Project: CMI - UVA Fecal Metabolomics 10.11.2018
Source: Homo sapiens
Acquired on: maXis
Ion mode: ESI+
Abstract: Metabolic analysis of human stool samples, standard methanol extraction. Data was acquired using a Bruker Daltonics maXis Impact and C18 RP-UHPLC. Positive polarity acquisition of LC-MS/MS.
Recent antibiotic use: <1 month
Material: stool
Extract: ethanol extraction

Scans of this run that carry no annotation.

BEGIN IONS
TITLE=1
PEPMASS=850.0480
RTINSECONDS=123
212.911 6
225.931 12
227.921 10
229.922 6
246.923 10
248.915 6
290.247 5
359.940 6
543.967 7
583.977 7
675.980 16
807.916 8
807.999 100
809.010 13
END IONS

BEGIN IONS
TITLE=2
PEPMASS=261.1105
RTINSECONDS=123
87.097 11
118.073 9
120.955 9
131.975 16
140.968 11
147.033 12
161.015 11
169.088 9
174.041 14
191.009 10
203.862 9
215.050 9
215.145 9
261.110 100
END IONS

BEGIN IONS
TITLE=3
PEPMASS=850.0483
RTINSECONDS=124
156.002 7
185.946 9
228.908 10
236.962 11
245.938 15
248.915 6
299.934 7
320.921 7
431.949 9
563.962 13
675.983 37
808.000 100
808.995 24
850.045 9
END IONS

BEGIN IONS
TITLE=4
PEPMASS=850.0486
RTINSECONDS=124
227.927 8
236.957 4
543.960 9
563.969 3
655.996 3
675.986 8
807.904 4
808.002 100
809.003 18
850.059 15
END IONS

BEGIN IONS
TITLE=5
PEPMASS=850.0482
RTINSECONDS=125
227.929 4
228.913 5
245.937 11
249.901 4
266.929 4
299.921 4
543.952 8
655.969 4
675.980 9
807.999 100
809.000 17
810.035 6
811.006 4
850.041 12
END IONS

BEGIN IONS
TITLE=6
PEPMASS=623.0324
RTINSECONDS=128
223.937 40
227.928 99
228.912 57
243.945 69
245.939 53
254.929 53
269.937 67
285.948 39
290.931 39
329.960 42
413.972 63
477.985 39
540.003 45
623.039 100
END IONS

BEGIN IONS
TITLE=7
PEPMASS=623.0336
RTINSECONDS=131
225.933 100
227.930 35
228.909 39
243.939 47
244.925 35
245.933 61
351.963 36
393.966 67
413.977 42
414.963 36
457.985 37
477.999 35
540.004 46
623.031 92
END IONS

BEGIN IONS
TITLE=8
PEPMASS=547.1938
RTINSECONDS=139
105.033 11
150.061 9
151.978 9
233.075 18
304.962 11
326.015 9
337.029 10
337.106 100
338.106 20
347.010 12
412.408 9
477.949 16
487.906 11
521.130 10
END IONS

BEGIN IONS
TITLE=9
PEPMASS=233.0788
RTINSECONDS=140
84.960 21
105.035 7
113.962 6
125.986 8
143.994 10
147.001 11
163.020 8
178.040 6
181.037 15
183.019 6
193.004 11
210.976 6
211.018 9
233.080 100
END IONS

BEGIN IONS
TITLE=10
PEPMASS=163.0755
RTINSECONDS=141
84.960 100
91.054 8
99.081 9
99.968 9
105.033 80
105.934 8
116.047 10
118.942 12
119.048 10
122.022 8
132.008 8
135.013 12
145.016 9
163.074 54
END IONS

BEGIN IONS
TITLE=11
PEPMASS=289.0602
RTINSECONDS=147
84.049 11
86.098 11
88.038 49
107.069 15
114.091 11
126.012 100
127.015 19
131.083 31
177.007 11
180.108 18
201.994 13
220.114 11
241.016 11
254.162 12
END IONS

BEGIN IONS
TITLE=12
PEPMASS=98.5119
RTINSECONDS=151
77.999 57
87.002 38
94.028 76
96.009 100
END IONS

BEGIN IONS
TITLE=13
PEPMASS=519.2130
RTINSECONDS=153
115.055 7
118.064 6
132.082 6
144.081 15
145.083 5
146.061 28
159.092 5
178.084 5
188.070 100
189.075 13
205.098 54
206.100 7
337.119 4
516.267 5
END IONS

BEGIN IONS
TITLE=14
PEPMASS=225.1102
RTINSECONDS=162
99.045 20
115.059 13
156.093 12
157.978 17
166.123 24
182.103 16
190.003 11
191.000 15
192.037 54
201.049 11
208.140 12
210.172 13
214.074 11
225.111 100
END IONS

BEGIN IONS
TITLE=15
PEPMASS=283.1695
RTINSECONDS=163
103.055 70
109.069 55
132.068 73
135.082 100
136.075 76
147.085 55
148.038 53
167.081 90
197.126 64
223.066 61
223.093 72
253.088 55
265.157 96
281.148 67
END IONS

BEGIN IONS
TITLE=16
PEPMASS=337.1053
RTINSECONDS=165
86.095 7
87.083 4
103.053 4
118.066 4
121.065 7
122.061 7
189.104 4
207.073 6
226.091 4
244.140 4
294.199 5
318.189 5
335.176 8
337.106 100
END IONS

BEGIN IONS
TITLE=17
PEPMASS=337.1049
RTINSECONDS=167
85.027 5
123.091 7
146.095 4
153.040 4
207.061 3
208.092 4
219.115 7
221.162 6
233.070 5
277.200 4
286.701 5
300.177 4
335.179 4
337.106 100
END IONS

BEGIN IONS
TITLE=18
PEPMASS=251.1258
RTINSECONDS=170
101.059 7
131.049 7
136.112 7
137.059 7
146.099 9
163.089 10
165.036 8
169.148 8
180.104 7
192.049 8
204.092 7
204.133 13
236.126 9
251.130 100
END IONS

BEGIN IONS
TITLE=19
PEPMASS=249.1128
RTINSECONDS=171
109.100 16
111.081 22
118.087 29
129.073 17
145.063 21
146.064 24
159.082 19
169.073 19
170.071 22
213.113 20
218.100 17
227.117 17
231.123 18
249.110 100
END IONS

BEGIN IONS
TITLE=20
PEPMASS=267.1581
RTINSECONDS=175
93.070 28
95.088 17
99.045 18
120.080 27
123.073 16
131.085 18
135.086 15
147.115 16
149.096 21
153.138 31
181.128 17
251.165 16
265.150 30
267.159 100
END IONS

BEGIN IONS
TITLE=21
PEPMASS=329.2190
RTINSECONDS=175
95.084 18
105.033 15
109.064 10
121.064 16
133.064 15
135.080 12
137.059 84
137.094 15
149.060 77
155.109 18
163.075 30
225.092 10
327.226 46
329.220 100
END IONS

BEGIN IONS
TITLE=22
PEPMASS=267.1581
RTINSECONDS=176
95.087 11
131.085 10
144.055 7
159.084 8
171.124 8
189.124 9
190.061 7
191.063 10
193.080 6
207.138 6
236.103 6
249.114 14
252.120 6
267.156 100
END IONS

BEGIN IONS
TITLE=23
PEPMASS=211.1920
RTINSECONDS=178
77.040 6
99.079 11
105.033 50
112.085 44
124.074 7
125.067 7
135.114 11
148.104 7
149.059 100
150.043 6
167.105 7
188.107 7
192.140 6
193.131 14
END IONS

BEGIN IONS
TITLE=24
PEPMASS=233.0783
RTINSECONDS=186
84.959 14
86.096 11
87.081 11
98.981 11
111.082 12
117.006 11
119.085 13
151.081 12
171.114 10
188.100 11
204.106 10
215.027 15
217.123 16
233.080 100
END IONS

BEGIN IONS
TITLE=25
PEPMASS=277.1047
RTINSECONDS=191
77.040 4
79.053 5
105.032 7
115.055 5
118.064 7
156.150 5
158.094 8
201.071 5
227.106 6
234.047 4
247.087 5
260.197 9
261.206 6
277.105 100
END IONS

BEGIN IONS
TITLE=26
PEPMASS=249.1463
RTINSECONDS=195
123.011 12
133.103 12
134.027 13
137.063 11
137.084 13
158.093 10
167.038 13
178.121 11
180.105 13
231.129 13
234.128 11
245.201 11
247.088 14
249.144 100
END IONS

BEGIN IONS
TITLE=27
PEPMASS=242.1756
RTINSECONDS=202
105.033 16
109.102 14
123.043 12
169.050 10
172.993 16
173.015 12
173.132 10
181.123 13
183.033 10
192.090 11
197.058 13
209.092 9
218.074 9
242.177 100
END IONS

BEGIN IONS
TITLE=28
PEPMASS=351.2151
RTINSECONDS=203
95.049 5
175.064 3
184.098 3
203.112 3
213.095 3
229.078 3
233.116 3
247.086 3
250.180 3
293.218 3
349.139 4
349.167 7
349.202 19
351.217 100
END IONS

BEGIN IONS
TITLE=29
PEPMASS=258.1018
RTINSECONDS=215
105.033 100
106.035 8
115.005 7
125.102 5
160.989 13
163.076 60
163.113 6
164.079 47
179.003 13
191.060 6
197.013 21
218.041 5
249.100 8
258.100 52
END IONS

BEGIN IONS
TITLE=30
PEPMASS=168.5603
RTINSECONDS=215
78.040 6
105.033 100
111.084 5
112.994 10
116.961 6
131.001 6
133.017 10
147.027 7
148.050 8
148.989 8
155.025 6
157.050 19
158.993 5
166.069 5
END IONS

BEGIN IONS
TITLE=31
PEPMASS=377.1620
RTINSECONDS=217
105.033 11
117.001 5
149.061 9
160.991 14
179.001 12
191.060 5
197.013 17
197.082 7
206.089 6
215.025 15
258.103 100
277.079 6
295.081 6
375.183 5
END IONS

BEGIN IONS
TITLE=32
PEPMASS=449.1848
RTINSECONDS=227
124.088 25
133.100 9
134.060 25
137.135 9
150.055 13
161.094 8
171.118 8
174.130 8
204.046 14
213.112 9
216.143 12
326.105 14
431.318 8
449.182 100
END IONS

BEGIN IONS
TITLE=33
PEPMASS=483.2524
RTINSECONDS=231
79.055 7
85.026 10
103.039 7
160.821 9
162.111 100
163.116 11
165.090 6
269.111 9
369.116 7
424.174 26
437.249 6
480.229 6
481.259 12
483.258 11
END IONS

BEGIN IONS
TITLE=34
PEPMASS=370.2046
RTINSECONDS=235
91.057 38
105.073 28
107.085 34
122.026 27
131.085 29
135.074 21
148.088 23
159.121 25
167.103 21
189.159 31
324.201 48
352.250 22
368.214 27
370.207 100
END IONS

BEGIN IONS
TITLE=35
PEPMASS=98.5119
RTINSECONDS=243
81.034 45
82.064 51
87.004 100
88.024 48
96.009 30
END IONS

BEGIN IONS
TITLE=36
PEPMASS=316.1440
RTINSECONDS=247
105.033 16
124.077 7
149.061 100
150.063 10
166.085 5
180.101 25
181.106 6
204.034 8
277.081 3
END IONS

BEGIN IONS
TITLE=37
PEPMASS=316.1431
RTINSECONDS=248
105.033 28
119.086 4
120.080 3
149.060 100
150.065 12
180.102 21
181.111 4
222.042 5
240.054 3
303.160 3
END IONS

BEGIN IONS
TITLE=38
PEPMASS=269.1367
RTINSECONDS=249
85.065 15
93.067 13
109.063 18
133.094 18
145.023 15
157.100 16
167.096 18
197.962 14
203.184 16
227.107 17
250.267 15
251.205 19
264.114 17
269.137 100
END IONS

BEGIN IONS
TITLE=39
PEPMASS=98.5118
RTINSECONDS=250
87.004 100
87.432 14
87.521 41
87.698 12
88.029 57
96.531 56
END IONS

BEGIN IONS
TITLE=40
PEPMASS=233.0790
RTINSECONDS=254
98.975 7
105.032 15
114.989 8
149.009 6
160.112 11
174.120 7
174.878 8
179.000 7
193.128 8
195.092 8
204.024 8
214.101 10
223.059 7
233.082 100
END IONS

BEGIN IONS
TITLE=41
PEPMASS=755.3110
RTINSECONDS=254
131.089 12
141.071 14
143.083 11
149.061 12
180.092 11
195.118 28
253.157 16
357.279 12
409.240 14
455.211 15
557.276 10
575.246 14
753.464 11
755.308 100
END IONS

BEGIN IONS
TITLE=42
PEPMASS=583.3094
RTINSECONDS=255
97.104 6
121.061 5
125.099 10
161.133 5
196.134 6
217.159 4
227.127 9
337.108 11
337.216 5
338.100 8
375.267 5
386.148 4
580.341 5
583.313 100
END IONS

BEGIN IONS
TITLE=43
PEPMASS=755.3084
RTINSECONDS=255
141.072 9
143.086 9
146.099 8
182.107 9
183.122 7
186.121 8
210.887 8
253.161 16
255.174 8
419.248 8
455.199 11
575.254 10
636.271 8
755.309 100
END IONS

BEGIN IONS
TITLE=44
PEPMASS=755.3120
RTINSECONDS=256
133.100 16
147.079 18
157.099 15
170.087 13
171.119 12
177.140 13
181.102 17
253.162 35
265.084 14
395.185 15
409.161 23
411.170 17
575.243 17
755.304 100
END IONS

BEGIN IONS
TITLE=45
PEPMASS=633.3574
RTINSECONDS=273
85.028 11
91.053 10
129.067 9
130.096 7
131.087 9
144.102 15
169.098 8
210.138 8
227.124 9
256.125 7
433.272 8
631.352 9
631.524 7
633.358 100
END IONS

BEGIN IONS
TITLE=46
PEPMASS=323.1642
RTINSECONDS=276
107.048 60
107.083 21
115.056 25
117.069 18
133.065 50
151.073 21
157.099 36
161.059 100
171.078 17
176.082 71
177.088 51
199.067 17
279.120 18
323.168 82
END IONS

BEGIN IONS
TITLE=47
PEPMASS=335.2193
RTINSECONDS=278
77.036 5
85.101 4
91.006 4
91.052 3
94.064 4
105.032 8
149.063 8
150.065 5
164.141 4
179.013 4
185.103 4
276.127 4
333.200 7
335.221 100
END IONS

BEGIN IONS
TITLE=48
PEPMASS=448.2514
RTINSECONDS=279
86.989 23
116.067 29
132.007 22
141.070 22
143.086 33
160.043 25
161.098 22
172.127 23
198.111 27
232.118 25
245.135 20
402.244 49
446.297 25
448.248 100
END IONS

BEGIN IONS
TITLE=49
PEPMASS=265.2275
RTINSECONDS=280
86.096 11
136.111 11
138.130 6
149.135 2
150.128 7
153.140 4
168.085 2
179.007 3
189.045 3
206.191 20
207.194 4
223.218 5
224.217 3
265.228 100
END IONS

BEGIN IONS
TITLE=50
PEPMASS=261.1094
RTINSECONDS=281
85.030 12
100.991 18
111.084 12
128.070 10
146.995 9
150.071 8
175.974 8
199.137 11
218.979 14
228.957 9
235.083 10
241.973 8
251.071 13
261.113 100
END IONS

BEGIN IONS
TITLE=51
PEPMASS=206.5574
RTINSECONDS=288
77.039 7
81.033 5
95.051 4
105.034 100
106.039 14
117.001 4
160.989 12
179.004 16
195.049 7
197.016 20
END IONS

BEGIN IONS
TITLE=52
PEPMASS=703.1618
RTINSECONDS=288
149.060 16
160.990 26
179.002 28
197.012 22
215.023 17
249.042 7
267.055 10
285.063 6
389.048 25
391.042 7
407.057 100
408.063 15
409.057 25
410.057 5
END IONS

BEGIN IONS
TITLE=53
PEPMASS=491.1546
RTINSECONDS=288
105.033 13
149.060 13
160.991 5
179.002 4
197.011 4
334.097 100
335.100 8
475.107 3
END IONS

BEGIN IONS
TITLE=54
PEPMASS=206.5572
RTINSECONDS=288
77.037 9
83.052 3
84.959 6
105.033 100
106.036 6
124.067 4
160.992 10
161.997 5
165.992 4
179.002 17
189.240 3
197.014 20
END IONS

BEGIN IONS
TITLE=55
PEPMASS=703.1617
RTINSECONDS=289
149.059 22
160.992 25
179.002 21
197.013 21
215.023 16
249.046 6
267.054 7
285.064 10
389.049 21
391.044 7
407.058 100
408.061 16
409.055 19
410.054 6
END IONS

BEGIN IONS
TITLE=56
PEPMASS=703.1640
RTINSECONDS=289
105.034 12
149.061 47
160.988 38
179.001 19
197.008 17
215.024 15
267.053 17
285.064 13
389.047 18
390.046 10
391.045 10
407.059 100
408.061 18
409.056 27
END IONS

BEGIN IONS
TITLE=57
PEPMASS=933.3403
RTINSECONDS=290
149.062 7
160.991 20
179.001 12
197.012 13
249.046 8
267.054 10
371.087 6
389.092 6
451.039 15
469.050 36
619.226 100
620.231 32
621.223 7
637.239 6
END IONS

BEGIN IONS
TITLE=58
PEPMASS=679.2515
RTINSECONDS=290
149.060 6
164.075 5
180.109 6
182.984 5
215.029 5
251.204 5
314.256 6
337.107 74
365.138 100
366.142 21
451.032 6
619.225 15
637.541 6
677.171 5
END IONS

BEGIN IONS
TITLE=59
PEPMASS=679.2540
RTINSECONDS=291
109.102 7
160.988 7
197.005 5
205.017 6
265.013 7
337.067 5
337.105 36
338.106 9
365.138 100
366.140 12
371.081 6
469.043 7
619.226 8
620.216 10
END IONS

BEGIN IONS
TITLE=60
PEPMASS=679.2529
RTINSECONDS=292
105.033 12
160.990 20
179.009 6
205.021 7
285.060 6
337.106 67
338.108 26
339.112 6
365.137 100
365.259 7
366.143 17
619.226 18
620.227 6
635.185 10
END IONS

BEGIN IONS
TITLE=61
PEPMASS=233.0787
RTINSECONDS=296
80.950 7
86.095 7
105.031 14
127.022 9
133.065 12
162.981 8
165.994 8
167.078 7
178.997 10
201.100 9
203.078 8
215.027 13
231.057 18
233.077 100
END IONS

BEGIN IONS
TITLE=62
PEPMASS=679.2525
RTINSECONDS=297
141.092 6
149.133 11
161.101 11
337.106 55
338.112 20
363.190 6
363.264 8
365.137 100
366.141 18
367.142 6
367.171 6
369.181 8
414.360 6
677.470 7
END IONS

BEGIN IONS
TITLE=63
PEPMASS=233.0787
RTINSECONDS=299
105.035 11
120.082 11
123.118 9
130.999 10
145.015 15
151.937 13
168.948 15
173.926 12
176.035 9
208.086 9
216.066 14
225.063 9
229.194 12
233.077 100
END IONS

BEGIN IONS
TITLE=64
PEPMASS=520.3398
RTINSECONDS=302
104.105 78
107.085 16
109.083 13
111.081 16
184.074 100
216.101 14
263.000 17
319.062 17
321.927 17
338.113 19
449.195 17
517.320 30
518.312 14
520.343 75
END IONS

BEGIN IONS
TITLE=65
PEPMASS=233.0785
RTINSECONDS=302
101.022 8
115.963 6
131.931 10
143.996 8
155.984 10
161.083 12
167.082 9
174.058 7
175.032 11
178.080 6
190.959 7
194.976 9
210.141 13
233.080 100
END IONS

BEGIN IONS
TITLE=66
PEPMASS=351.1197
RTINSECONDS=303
107.053 6
123.096 5
151.098 6
165.078 7
195.108 7
211.787 7
221.150 6
224.100 6
232.132 7
269.186 6
293.191 6
347.018 6
349.202 11
351.122 100
END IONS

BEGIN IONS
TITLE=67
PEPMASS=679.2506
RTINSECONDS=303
124.992 7
186.099 8
249.082 7
250.973 8
337.106 13
338.108 11
343.084 7
351.120 8
365.135 100
366.122 7
366.145 15
558.088 7
649.856 9
652.468 9
END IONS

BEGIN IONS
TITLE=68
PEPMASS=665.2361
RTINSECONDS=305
124.079 4
133.086 5
148.152 4
191.068 4
337.105 59
338.111 13
349.196 5
351.122 100
352.128 19
353.124 4
415.268 4
416.652 4
463.244 4
663.360 5
END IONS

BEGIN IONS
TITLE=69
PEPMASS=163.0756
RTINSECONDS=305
105.033 45
105.064 8
108.079 6
119.052 14
126.970 7
137.058 5
163.077 100
END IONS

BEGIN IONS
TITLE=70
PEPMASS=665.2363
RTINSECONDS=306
89.058 7
133.089 10
146.097 5
147.078 4
337.105 75
338.108 7
351.121 100
352.125 13
353.133 5
END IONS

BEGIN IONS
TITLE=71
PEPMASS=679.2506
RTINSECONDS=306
89.059 17
125.098 8
144.082 10
166.094 10
168.110 8
177.118 6
221.139 7
337.105 23
351.123 100
352.121 27
365.138 36
366.141 8
677.354 11
677.380 11
END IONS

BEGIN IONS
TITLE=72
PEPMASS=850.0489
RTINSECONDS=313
175.989 9
227.931 15
243.938 9
245.935 13
246.922 13
248.914 8
250.914 10
299.927 14
523.951 8
655.978 15
675.972 14
807.997 100
809.007 15
850.053 17
END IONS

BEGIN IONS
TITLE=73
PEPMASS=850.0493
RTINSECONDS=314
185.948 6
215.973 6
228.910 7
245.937 11
249.903 5
297.933 6
319.935 5
451.952 6
543.969 7
675.980 27
807.998 100
809.003 25
846.449 5
850.054 6
END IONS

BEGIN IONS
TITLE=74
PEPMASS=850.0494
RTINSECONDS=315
149.947 7
210.148 4
228.914 10
243.942 4
245.942 10
247.929 6
248.917 6
299.927 6
427.751 6
695.977 5
808.000 100
809.004 9
835.486 4
850.046 12
END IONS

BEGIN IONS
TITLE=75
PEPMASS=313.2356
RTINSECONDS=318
85.100 4
105.033 24
106.036 5
149.060 100
208.153 5
286.955 4
313.236 76
END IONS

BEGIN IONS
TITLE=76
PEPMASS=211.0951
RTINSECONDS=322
87.079 9
105.033 100
106.039 6
110.976 6
126.962 7
126.998 9
137.054 6
141.020 6
149.059 59
162.009 7
165.157 7
168.075 8
175.144 6
192.102 9
END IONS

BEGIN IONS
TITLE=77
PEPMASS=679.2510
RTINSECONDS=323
337.106 100
338.108 18
365.136 62
366.136 15
END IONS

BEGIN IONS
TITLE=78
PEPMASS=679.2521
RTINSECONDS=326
319.191 4
337.104 56
338.108 11
365.137 100
366.141 17
367.144 4
676.395 4
676.913 3
END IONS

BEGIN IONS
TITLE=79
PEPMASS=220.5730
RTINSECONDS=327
77.038 16
83.048 8
105.032 100
106.036 9
137.926 7
150.986 7
157.988 8
160.991 21
163.045 8
172.090 7
179.004 23
197.011 28
200.988 7
215.025 28
END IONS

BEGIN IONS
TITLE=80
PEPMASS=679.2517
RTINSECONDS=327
197.009 4
319.193 20
320.200 4
333.179 4
335.233 4
337.104 47
337.207 33
338.108 6
338.210 8
351.182 5
365.137 100
366.141 26
369.192 4
676.408 7
END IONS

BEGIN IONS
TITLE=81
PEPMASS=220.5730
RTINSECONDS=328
77.038 12
105.033 100
106.038 12
117.001 8
150.983 5
160.991 23
163.075 8
164.986 4
179.001 18
180.008 5
197.010 18
202.015 5
215.022 15
216.027 10
END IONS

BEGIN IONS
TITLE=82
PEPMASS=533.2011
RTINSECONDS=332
105.033 32
149.061 3
160.992 5
163.076 28
179.001 6
197.011 4
215.022 4
301.110 21
362.128 100
363.133 10
399.112 5
503.139 13
504.142 4
521.147 4
END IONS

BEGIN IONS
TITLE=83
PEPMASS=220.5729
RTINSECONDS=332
77.039 13
95.048 13
105.034 100
106.037 15
132.971 7
154.965 5
160.990 16
163.058 5
163.077 19
165.993 11
179.001 20
184.005 5
197.014 28
215.023 14
END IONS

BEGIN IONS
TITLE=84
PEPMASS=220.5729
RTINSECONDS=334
95.051 6
105.034 100
106.036 7
107.032 4
117.001 5
150.979 3
160.991 12
161.995 4
163.076 17
179.003 14
180.008 3
197.012 11
215.023 18
218.073 4
END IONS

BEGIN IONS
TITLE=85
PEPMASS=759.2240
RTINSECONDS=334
105.035 7
160.991 24
163.075 18
179.001 23
197.013 13
215.023 11
381.101 10
399.113 27
417.080 19
419.074 6
435.086 100
436.094 22
437.087 25
438.089 7
END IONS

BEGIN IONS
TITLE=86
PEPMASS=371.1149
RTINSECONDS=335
77.041 4
83.088 4
105.034 100
106.036 11
149.063 4
163.077 45
164.079 14
206.200 4
220.003 4
297.165 4
311.052 5
340.082 5
355.069 4
369.162 4
END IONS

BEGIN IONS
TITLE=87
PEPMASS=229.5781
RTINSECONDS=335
77.038 23
84.995 8
105.034 100
106.036 7
108.045 13
135.944 7
160.991 37
163.072 12
179.003 30
197.011 24
209.073 8
215.023 13
218.071 14
224.976 7
END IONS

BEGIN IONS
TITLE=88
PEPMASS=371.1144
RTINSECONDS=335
75.027 13
94.079 17
97.114 14
105.034 100
106.034 21
111.978 13
132.043 16
160.984 14
163.074 87
199.069 13
202.159 13
317.011 16
338.311 13
356.075 14
END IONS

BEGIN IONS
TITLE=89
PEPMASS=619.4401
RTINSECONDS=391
182.968 13
208.931 8
210.923 8
212.915 9
229.919 16
285.951 10
287.948 11
289.944 12
311.938 9
331.952 16
393.968 13
457.984 9
540.016 11
619.437 100
END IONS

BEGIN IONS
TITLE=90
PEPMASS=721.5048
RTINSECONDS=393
123.037 2
125.096 5
137.055 4
149.085 3
267.088 3
292.987 3
298.168 3
325.159 3
337.114 4
374.051 3
542.374 3
689.350 3
719.426 4
721.509 100
END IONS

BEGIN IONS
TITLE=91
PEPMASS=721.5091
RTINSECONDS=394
81.064 3
192.133 3
194.976 3
228.207 3
237.133 3
301.095 3
311.935 3
319.154 3
427.160 3
506.701 3
550.960 4
674.911 3
719.430 4
721.501 100
END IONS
